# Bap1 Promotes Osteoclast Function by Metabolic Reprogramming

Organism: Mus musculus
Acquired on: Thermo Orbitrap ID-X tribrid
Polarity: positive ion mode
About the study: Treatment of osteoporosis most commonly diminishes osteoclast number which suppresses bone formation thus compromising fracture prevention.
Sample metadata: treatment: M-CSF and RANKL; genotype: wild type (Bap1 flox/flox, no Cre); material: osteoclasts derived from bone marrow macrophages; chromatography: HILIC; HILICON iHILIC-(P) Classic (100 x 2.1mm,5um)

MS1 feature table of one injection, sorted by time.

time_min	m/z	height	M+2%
6.32	348.177	2.7e4	-
6.32	669.347	2.5e4	-
6.32	571.309	2.4e4	-
6.32	530.092	2.2e4	-
6.32	113.107	2.0e4	-
6.32	286.151	1.8e4	-
6.32	458.081	1.7e4	-
6.32	120.056	1.3e4	-
6.35	400.075	1.1e5	-
6.35	430.086	9.1e4	-
6.35	76.039	8.5e4	-
6.35	347.025	8.2e4	-
6.35	649.079	7.5e4	-
6.35	345.106	6.0e4	-
6.35	184.069	5.6e4	-
6.35	184.080	4.9e4	-
6.35	213.016	4.7e4	-
6.35	601.312	4.3e4	-
6.35	125.000	3.6e4	-
6.35	671.061	2.3e4	-
6.35	342.070	2.1e4	-
6.35	150.055	1.7e4	-
6.35	743.310	1.5e4	-
6.35	516.289	1.5e4	-
6.35	124.059	1.5e4	-
6.35	213.095	1.0e4	-
6.35	326.041	9.4e3	-
6.38	116.143	7.4e4	-
6.38	323.145	7.4e4	-
6.38	459.267	7.4e4	-
6.38	271.104	7.1e4	-
6.38	176.093	6.2e4	-
6.38	231.098	5.3e4	-
6.38	86.096	3.8e4	-
6.38	479.787	3.4e4	-
6.38	152.049	3.4e4	-
6.38	266.123	2.9e4	-
6.38	101.060	2.9e4	-
6.38	132.056	2.3e4	-
6.41	304.162	1.5e5	-
